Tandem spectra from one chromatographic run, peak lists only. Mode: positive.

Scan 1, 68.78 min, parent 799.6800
781.7290|27
600.5030|29
599.5404|174
577.5878|21
573.5186|49
572.4661|114
571.5035|916
553.6764|24
552.6232|25
551.5582|18
550.5195|25
549.5317|119
546.4739|57
545.4789|536
544.5181|107
543.5002|999
527.5847|13
526.6076|24
525.5914|31
524.6034|35
523.5240|86
522.5128|17
521.5046|136
518.5157|25
517.4620|172
495.5108|25

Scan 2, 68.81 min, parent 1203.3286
430.0867|68
429.0875|131
416.0349|79
415.0356|283
400.9808|97
360.0274|327
359.0273|795
356.0697|326
355.0685|804
344.9750|244
342.0165|171
341.0164|549
300.0609|205
299.0604|816
286.0081|97
285.0085|460
282.0509|170
281.0499|624
240.0934|90
239.0937|530
226.0423|129
225.0419|786
222.0837|176
221.0833|999
209.0110|67
207.0316|72
167.0546|198
149.0442|894

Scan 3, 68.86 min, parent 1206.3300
1189.4897|213
1173.3424|272
1172.4906|131
507.1512|165
506.1198|330
505.1096|516
504.1543|466
503.1667|487
433.1237|182
432.0586|355
431.1094|999
430.1613|584
429.1412|657
417.0906|101
416.0239|129
358.1390|255
357.1068|579
356.0644|398
355.0973|862
344.0237|119
343.0825|433
342.0841|271
341.0546|425
325.9388|135
325.0497|203
283.0298|286
282.1080|292
281.0396|719

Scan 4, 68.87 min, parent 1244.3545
1228.3102|634
1167.0029|128
1131.8462|669
1073.3547|316
1021.9628|533
969.9172|427
924.9849|335
796.5316|999
788.9955|236
656.7122|495
639.5233|577
591.3826|506
588.4767|430
488.4079|252

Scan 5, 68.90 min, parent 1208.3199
1208.3253|999
1191.3801|175
1175.4253|261
951.2213|168
580.3124|196
508.1073|171
507.1587|543
506.1589|441
505.0959|599
433.1435|466
432.1338|598
431.1485|960
430.0776|715
429.1730|610
417.0913|183
358.0299|389
356.9704|965
356.0509|349
355.0998|289
344.0137|268
343.0713|583
342.1111|229
341.0125|250
326.0417|166
283.0527|472
282.0725|304
281.0680|388
269.0696|177

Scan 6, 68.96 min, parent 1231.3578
1214.1840|999
1187.4211|268
1181.8809|380
1171.7655|89
1158.1475|218
1099.0652|267
1015.2405|282
1008.4380|169
980.9191|316
979.6421|274
975.8953|177
890.2340|133
836.8544|166
431.3552|124
429.1495|176
355.1707|155

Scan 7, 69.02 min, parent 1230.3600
1212.3822|999
1197.9020|203
1176.3949|399
1174.0295|285
1167.2430|271
1113.0229|345
1087.2288|560
1074.2006|142
1012.1196|147
986.4819|208
942.2067|276
911.7455|355
895.8256|276
887.4479|333
880.0421|156
864.0461|165
859.6754|201
851.6971|330
677.5986|134
652.6044|369
627.5883|185
577.2650|134
549.6863|223
429.1683|305
421.9901|193
350.1483|283
341.2012|187
267.1757|249

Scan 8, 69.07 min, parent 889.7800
873.8048|49
872.8433|999
871.9082|159
854.8008|377
844.9377|50
830.8853|59
829.8485|127
827.2402|56
619.5985|40
618.6111|206
617.5447|130
616.5222|107
615.7152|64
609.7087|41
607.5909|56
602.6396|46
601.6685|69
592.6401|142
591.6390|89
590.6104|302
589.6344|127
577.7598|52
576.6299|149
575.6278|65
574.6389|107
573.5967|82
549.5798|39
547.6208|44

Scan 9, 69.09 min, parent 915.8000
898.8553|999
898.0515|333
884.0013|42
880.9050|108
880.1405|51
870.8177|39
856.8389|34
855.7745|229
841.9218|36
743.9370|28
659.9479|32
635.8391|57
633.7040|33
618.5137|174
617.5502|123
616.5554|262
615.5428|163
604.6531|110
603.6736|41
602.5201|187
601.5934|133
600.5936|56
599.5237|57
576.5357|54
575.5977|68
573.5424|62
549.6347|36
469.4697|32

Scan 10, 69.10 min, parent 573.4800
555.5830|136
517.5123|546
499.5196|505
481.4925|192
337.2993|292
335.3028|77
319.3204|999
317.3066|103
311.2997|361
301.2845|96
293.2695|108
263.2495|627
249.2057|53
245.2414|281
237.2540|539
219.2065|157
189.1452|71
177.1323|75
175.1466|111
163.1183|137
161.1164|81
149.1346|144
147.1034|65
137.1061|72
135.0944|154
133.0843|53
123.0968|54
121.0870|85

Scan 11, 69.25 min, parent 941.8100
924.9919|212
924.0325|999
923.1421|147
913.0231|76
906.0104|222
895.6704|77
884.0835|60
882.8093|179
881.7291|240
880.3240|85
866.8636|71
853.9479|120
812.3812|67
795.7107|62
702.8225|70
686.1929|82
685.4735|135
673.7385|109
660.4502|89
659.5656|245
646.9780|62
643.5237|87
625.6003|127
623.5935|133
602.6255|123
597.5078|82
575.7842|75
574.6696|71

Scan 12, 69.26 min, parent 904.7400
649.7014|13
647.6271|13
626.5973|18
625.6066|56
624.5917|349
623.6332|999
622.6528|235
621.6705|702
602.6768|29
601.6660|89
600.6769|20
599.6652|52
597.7146|11

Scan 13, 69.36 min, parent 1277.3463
1261.4235|94
1245.4360|107
1244.5056|102
1023.2656|56
577.2615|66
505.1537|225
504.2397|244
503.1226|378
431.1217|396
430.0924|399
429.0814|846
415.0002|114
370.1658|59
369.1562|57
357.0354|397
356.0991|360
355.0632|999
343.0736|113
342.0187|160
341.0086|456
328.0427|76
327.0298|103
326.0427|52
324.9762|89
282.9725|85
282.0721|109
280.9821|507
267.0193|110

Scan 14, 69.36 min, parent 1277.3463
1260.2866|81
1259.3092|44
1244.2628|149
1243.6149|66
651.0106|38
578.1968|51
577.2104|86
504.0902|316
503.0698|595
430.0578|422
429.0398|859
416.0801|37
415.0934|78
370.1867|31
369.1157|61
356.0588|445
355.0176|999
341.9721|175
340.9623|410
327.9415|34
326.8641|87
325.9823|69
324.9738|118
295.0558|59
281.9726|138
281.0047|464
266.9614|91
264.9815|51

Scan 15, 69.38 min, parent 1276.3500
1276.3405|16
1259.2025|28
1243.3546|86
1242.2909|40
1037.2767|26
1021.1356|48
799.1685|25
651.1392|16
577.0703|91
503.0927|575
429.8663|15
429.0551|962
415.0164|106
401.0305|18
369.1053|55
355.0520|999
341.6841|21
340.9693|366
326.9111|76
324.9124|123
299.0821|11
295.0328|35
280.9938|367
266.9298|98
265.0723|36

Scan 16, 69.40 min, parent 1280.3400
1263.2391|191
1247.1714|269
579.1082|131
577.1042|130
506.1948|214
505.2379|578
504.2090|305
503.1280|380
433.1345|143
432.2072|428
431.1222|857
430.0869|853
429.1393|959
359.0759|241
358.1384|262
357.0588|458
356.0104|823
355.0264|999
342.9441|184
342.0668|262
341.1022|373
328.9562|129
327.0794|164
326.1151|120
325.0359|151
283.0664|350
282.0099|361
281.0468|541

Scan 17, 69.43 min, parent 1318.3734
1301.5049|231
1300.3383|999
1261.3810|200
1256.2731|140
1246.8529|266
1241.2982|65
1216.1016|98
1188.6301|249
1184.7504|57
1127.6405|110
1118.6343|65
1088.8391|187
1070.4644|90
981.8826|66
934.1923|172
930.2617|228
829.6676|265
706.5048|100
690.8551|166
647.6648|71
631.5981|131
544.2480|110

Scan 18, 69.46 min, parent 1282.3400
1249.2750|204
508.1931|133
507.0833|325
506.1288|371
505.1704|461
504.1739|279
503.1892|167
433.1464|459
432.1135|482
431.1094|999
430.0807|534
429.1959|481
359.1147|286
358.1412|455
357.0497|938
356.1468|695
355.0640|694
344.1085|174
343.0928|408
342.0578|190
341.0356|274
328.0046|126
327.0531|157
284.0050|191
283.0710|343
282.1076|302
281.1136|315
267.0253|158

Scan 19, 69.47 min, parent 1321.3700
1304.3550|418
1303.3376|958
1291.9238|336
1268.6798|117
1263.3807|999
1259.3386|399
1244.4753|453
1067.6143|156
1028.8064|507
1022.9681|182
941.1296|356
838.7599|277
800.2930|439
735.7789|904
607.7183|447
605.4816|249
341.0762|245
329.2326|511
281.0317|312

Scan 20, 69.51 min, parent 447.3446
431.1803|30
307.1450|360
289.8207|30
289.0797|999
287.6956|26
148.9846|58
141.0728|715
99.0994|145
85.0932|180

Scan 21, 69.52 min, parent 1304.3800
1287.2457|400
1286.2532|999
1275.3597|185
1269.0029|229
1260.3981|383
1258.2979|264
1250.8088|203
1225.3451|140
1216.7423|200
1190.6935|122
1156.3364|254
1137.3855|332
1135.0908|108
1130.0168|132
1104.1403|124
1044.0750|517
996.8307|271
995.0836|166
890.8845|171
857.7233|126
851.7750|114
768.8790|244
687.7484|126
582.5818|116
503.0984|154
479.3839|133
359.1825|191
355.0123|200

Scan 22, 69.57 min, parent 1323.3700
1305.3984|842
1294.0912|310
1292.9509|86
1288.3182|438
1287.5958|483
1286.6848|332
1278.5067|206
1264.5076|413
1263.7998|999
1249.2518|574
1224.0698|210
1220.1736|219
1202.3047|233
1182.9083|246
1165.3733|320
1117.8214|548
1069.8428|719
1057.2471|592
1041.1005|265
1024.6101|175
1016.3885|164
931.5321|311
843.7008|325
764.5992|143
696.7416|566
656.8594|123
447.2579|440
348.2136|160

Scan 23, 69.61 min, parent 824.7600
807.8043|114
806.8099|72
765.6744|14
764.6095|10
579.5450|320
578.5669|358
577.5554|102
554.1574|11
553.5106|211
552.5099|286
551.5312|882
550.5687|999
549.5709|354
525.5330|184
524.5169|278
523.5352|100
522.5772|11

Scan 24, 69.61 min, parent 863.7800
846.8329|999
845.7794|145
828.7954|147
606.5913|58
605.5862|69
604.5972|261
603.5571|287
602.6108|148
592.6005|181
591.5819|237
590.5596|532
589.5569|521
588.5453|219
579.6268|96
578.5593|365
577.5482|433
576.5607|277
575.5469|137
574.5396|58
569.5408|56
566.5480|348
565.5553|450
564.5491|434
563.5582|358
562.5504|180
551.5253|112
533.5336|68
525.4986|80

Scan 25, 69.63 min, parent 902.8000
902.8087|271
885.8397|999
884.9258|229
867.8546|87
647.5668|688
646.5573|65
645.5165|103
629.6180|103
628.5336|143
627.6307|112
625.5632|99
623.6029|91
621.5746|308
619.5107|57
605.5872|149
604.5951|167
603.5957|228
602.5234|173
601.5602|122
600.5673|68
599.5685|314
597.5668|58
581.5741|155
580.5947|288
579.5740|258
578.5844|168
577.6234|92
573.5206|109

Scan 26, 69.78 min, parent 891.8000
874.9000|420
873.9196|271
856.6726|381
831.4774|139
828.8468|120
649.5918|97
635.6600|301
634.6998|132
623.5281|243
621.6587|308
620.7324|465
619.6115|138
618.5972|187
613.6407|130
611.6169|588
609.5769|575
604.6624|115
593.1049|188
592.3071|999
590.6307|99
589.5847|180
578.5399|122
577.6362|259
576.6467|203
575.5568|287
550.6031|151
549.6131|210
340.3176|122

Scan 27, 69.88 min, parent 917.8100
900.8024|635
899.8483|891
882.8097|412
872.8861|176
858.9656|282
857.9252|227
854.8141|136
841.2870|110
840.0527|194
829.6296|113
774.7910|126
662.6669|107
661.6648|181
660.7375|221
637.6224|171
636.5748|134
635.6644|322
619.6599|273
618.6085|999
617.6000|473
604.6971|365
603.7604|129
602.6176|322
601.6201|228
577.4263|414
576.6034|157
575.6023|465
550.5933|153

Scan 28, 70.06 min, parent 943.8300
935.6592|179
928.0631|130
926.1536|999
901.9207|157
885.9705|217
883.9878|167
879.9958|128
830.1287|169
813.6501|152
753.6631|155
715.7327|191
687.7805|317
686.7077|181
668.8914|123
661.6334|324
660.7444|316
646.7244|169
629.6517|155
618.7114|168
603.7721|142
602.6635|176
601.7147|127
578.8972|163
576.7114|117
575.7304|242
567.3894|151
448.5250|114
285.2548|166

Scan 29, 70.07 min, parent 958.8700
941.9089|343
941.1472|999
940.4740|172
922.8674|161
913.9520|106
898.7980|185
895.9017|72
835.8789|98
828.6466|74
826.9205|108
704.6096|140
702.6842|347
701.7498|132
700.7158|137
677.7382|90
676.7620|93
674.7197|147
658.8884|110
646.6208|114
645.9443|82
631.7256|110
615.9921|110
603.7061|102
601.6227|105
578.7094|164
577.6246|189
576.6550|272
436.4228|171

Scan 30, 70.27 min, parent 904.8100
888.5590|34
887.8425|999
886.8523|99
869.8054|98
649.5614|300
631.7039|82
630.6487|95
629.5992|73
627.6310|94
625.5935|632
623.5629|879
621.5416|313
608.5743|35
607.6290|172
606.5771|257
605.6014|430
604.6013|434
603.5808|430
602.5795|243
601.5945|177
600.6052|35
599.5793|134
581.6509|30
580.5458|45
579.6032|70
578.5807|61
577.5921|34
573.5789|39

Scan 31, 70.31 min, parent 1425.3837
1393.3336|145
1392.7200|134
1210.9442|345
1150.6686|31
505.0809|413
502.9458|308
443.8512|127
430.0850|199
429.0654|999
416.9533|53
403.0721|61
357.1812|133
356.0983|113
355.0755|474
344.8524|58
341.0100|482
325.9077|39
325.0263|179

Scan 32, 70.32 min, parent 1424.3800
1406.5298|178
1365.9213|421
1168.9714|216
1037.3179|108
967.9821|64
841.7291|159
835.6115|56
794.7855|67
741.8394|116
725.1096|83
503.8360|102
503.1553|701
502.0966|39
429.8580|55
429.1665|999
355.1735|781
341.0647|479
327.0085|49
324.9693|251

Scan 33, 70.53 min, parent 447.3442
431.1676|32
307.1741|359
289.0909|999
166.9914|17
148.9682|48
141.0473|668
99.1019|146
85.1120|183

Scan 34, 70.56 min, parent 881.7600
864.8545|15
863.9298|10
627.6251|36
626.5715|17
625.5718|697
608.6385|14
607.6681|30
606.6434|33
605.6082|17
603.5897|68
600.5273|25
599.5422|999
597.5814|35
582.6558|22
581.6754|50
580.6566|55
579.5695|31
578.6024|15
577.6485|108

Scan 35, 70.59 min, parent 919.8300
903.0259|595
902.1284|498
884.9756|184
875.8289|306
859.8206|286
771.8383|186
684.8345|166
663.6485|210
662.9294|238
649.6651|351
646.7889|241
645.7610|197
639.6333|251
638.5835|158
637.6014|999
635.5747|221
625.6842|361
621.6584|437
620.6652|339
619.8168|150
618.6498|358
617.6195|220
604.6455|647
603.9441|281
589.6071|177
579.6740|167
577.6431|326
552.4750|233

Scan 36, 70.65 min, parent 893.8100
876.9573|262
876.0825|323
875.2949|143
858.9731|201
849.0376|68
833.9248|82
683.7096|67
625.5781|67
622.7468|71
620.6731|999
619.6134|658
613.5699|70
611.6373|164
609.6366|78
606.9531|97
602.6544|78
601.6615|70
594.6077|856
593.6906|288
592.4027|250
591.6305|174
579.4586|98
578.5635|643
577.5323|317
576.6287|68
575.6985|64
574.4554|69
553.6307|66

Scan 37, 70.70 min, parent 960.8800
944.8000|93
943.8546|999
942.9468|487
926.8501|93
925.8801|390
925.0701|89
916.0153|63
902.7455|70
897.8651|129
860.7607|50
773.6783|68
704.6470|84
703.6664|72
702.7621|59
678.8127|107
677.5403|108
676.5387|57
675.8710|60
655.7759|56
644.6779|72
632.8007|61
619.6620|103
617.5768|128
615.4371|64
604.7548|47
579.9060|85
578.6239|161
577.5876|77

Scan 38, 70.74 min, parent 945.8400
943.3818|171
937.1783|219
928.9176|552
927.7697|999
910.8970|158
901.7145|234
885.7689|210
883.0620|172
881.8728|159
871.7606|155
749.8070|129
690.7061|159
689.8439|908
688.7131|238
675.6561|157
663.8013|206
662.6600|280
661.6278|260
660.6044|259
615.6279|166
604.7336|142
602.7411|440
585.4391|196
579.8510|133
578.5921|585
577.6319|455
573.3621|138
367.1805|154

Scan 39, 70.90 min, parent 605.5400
548.5624|53
531.5360|112
530.5436|202
342.3075|52
341.3102|164
340.2927|155
339.2935|119
323.2736|49
322.2788|116
321.2808|180
320.2616|136
319.2604|108
267.2310|257
266.2379|605
265.2543|999
264.2537|100
263.2372|87
249.2152|64
248.2316|149
247.2473|264
245.2184|42
177.1161|37
165.1483|56
163.1103|59
151.1140|61
149.0901|102
137.0856|52
135.0890|116

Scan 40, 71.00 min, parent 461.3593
444.2934|22
443.3139|204
442.4547|32
425.3979|24
416.2454|16
405.2452|23
403.2486|16
401.0455|18
387.3232|17
321.1875|287
307.1453|369
303.0645|757
289.0518|999
255.0893|21
166.9705|28
155.0529|475
148.9792|108
141.0373|578
123.1018|12
113.0954|48
99.0745|280

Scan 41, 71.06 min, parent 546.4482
529.3895|474
528.4277|257
527.5581|117
511.4704|37
510.4026|18
509.2860|25
504.4438|23
503.4554|19
501.4251|44
500.5139|22
489.1680|29
488.3814|57
487.7197|22
486.3075|50
483.3158|60
472.5239|19
470.4858|18
448.1315|37
447.3065|999
444.3923|24
443.4922|24
433.4440|45
402.3638|27
313.2323|20
293.3573|19
289.1960|21
262.2444|23
123.0456|23

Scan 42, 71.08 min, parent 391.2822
374.2922|14
373.2956|106
355.3239|10
333.3099|17
331.1875|13
279.1339|999
261.1226|153
233.0617|22
166.9719|198
148.9168|843
141.1166|12
113.0923|275

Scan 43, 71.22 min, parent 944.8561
927.9666|999
926.9417|131
909.9258|108
908.8663|20
899.8988|20
673.7825|23
671.7207|22
670.8334|20
657.7344|20
648.6628|24
647.6926|157
646.6505|118
645.6277|241
644.7111|190
643.6538|58
631.6433|111
630.6761|111
629.6498|74
628.6685|40
619.7002|37
618.7587|28
617.6584|86
616.6580|76
615.6322|46
605.7004|29
603.5883|112
602.6746|107
601.5861|46

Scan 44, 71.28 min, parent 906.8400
889.8868|267
888.9033|72
871.8987|13
633.6274|190
632.6688|179
631.7137|50
608.6029|27
607.6073|851
606.6602|999
605.7001|800
604.7322|549
603.7112|155
579.6260|162
578.6654|208
577.6604|86

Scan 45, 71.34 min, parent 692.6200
675.6637|999
674.5482|732
663.9769|34
657.6909|145
656.8182|79
650.6653|40
648.5406|51
647.5934|134
640.1576|41
634.6210|64
633.7231|40
632.6724|66
629.5118|48
618.5820|42
616.4538|41
611.4239|42
593.5320|71
577.5559|109
575.5730|35
551.5719|62
549.5992|58
488.3914|55
426.7480|37
386.3479|37
371.3224|575
370.3269|780
179.1334|40
155.0107|45

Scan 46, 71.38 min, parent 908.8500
891.8937|306
890.8905|42
653.6663|70
635.6694|74
634.6777|62
633.6614|64
632.7025|19
631.7147|18
627.5807|598
626.6210|40
625.6019|460
624.8896|41
623.5099|23
609.6907|570
608.6028|957
607.6216|999
606.7059|850
605.6652|492
604.6776|100
603.6266|87
599.6322|51
581.6927|57
580.6785|73
579.5758|85
578.5614|39
577.7319|21
431.2217|18
429.1920|22

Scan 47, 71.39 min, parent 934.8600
917.9530|955
916.9633|319
899.9645|70
678.6273|98
677.6233|55
653.7609|58
652.5837|100
651.5551|46
650.6384|962
649.5374|513
636.6737|71
635.6040|667
634.6176|999
633.6184|726
632.7599|283
631.7145|54
630.6691|275
629.6095|148
628.6635|111
622.6219|70
619.5164|53
615.7209|49
608.6146|54
607.6635|340
606.7555|512
605.6957|530
604.5942|223
311.3363|125

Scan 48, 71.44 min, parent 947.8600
931.1156|339
930.0532|999
903.0355|201
886.7255|220
876.2867|111
853.7592|127
789.7386|151
691.8956|234
681.5907|140
677.5659|144
663.6362|229
639.5367|132
632.7536|208
629.7168|154
625.5493|145
621.5171|126
620.5236|214
618.6970|173
617.4678|159
605.7355|331
604.7303|184
601.4636|148
589.6857|128
580.7035|162
544.7275|193
520.0741|199
497.4480|124
350.3578|292

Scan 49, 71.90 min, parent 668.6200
651.6586|150
650.5680|191
633.6066|30
632.5420|24
623.4545|26
610.5516|28
609.1677|16
608.1929|16
605.6293|55
587.6223|21
570.5675|15
563.5627|13
554.5073|13
551.4484|17
495.3080|12
483.4114|15
431.7032|15
426.1906|13
423.4257|15
410.2301|13
408.2795|14
372.2806|41
371.3006|760
370.2981|999
369.3250|488
312.2716|31
311.3239|82
244.2347|15

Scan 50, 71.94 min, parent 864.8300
847.8416|326
846.8389|239
819.8311|54
805.8550|36
804.8428|33
801.8837|38
723.6954|24
681.7666|25
619.6771|34
605.6903|52
604.6842|24
593.7178|43
591.6064|793
590.4508|142
579.6219|75
578.5314|56
577.6057|514
566.5497|59
565.5500|568
564.6181|208
563.5539|999
562.6609|27
551.5585|96
549.5833|57
538.4283|19
537.5538|393
536.7145|20
535.5900|24

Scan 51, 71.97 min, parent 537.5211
521.2962|20
520.1549|999
519.3800|232
505.1550|23
504.1968|290
503.4388|18
501.4732|21
481.3460|33
479.3786|40
477.4016|42
461.3517|29
459.4007|29
297.3509|150
282.0925|132
281.1551|530
263.2008|109
257.1654|23
239.2268|44
225.1784|145
183.1461|31
169.1701|71
165.1411|17
155.0045|108
141.0973|76
137.1131|29
125.1393|18
123.1162|27
99.0823|37

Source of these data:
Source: Mus musculus
MS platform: LTQ Orbitrap Velos
Study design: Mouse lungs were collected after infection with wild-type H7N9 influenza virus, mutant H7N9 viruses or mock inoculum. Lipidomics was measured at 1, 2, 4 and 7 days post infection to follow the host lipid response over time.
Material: lung
Time: 4 days
Treatment: mock infection (PBS)
Method: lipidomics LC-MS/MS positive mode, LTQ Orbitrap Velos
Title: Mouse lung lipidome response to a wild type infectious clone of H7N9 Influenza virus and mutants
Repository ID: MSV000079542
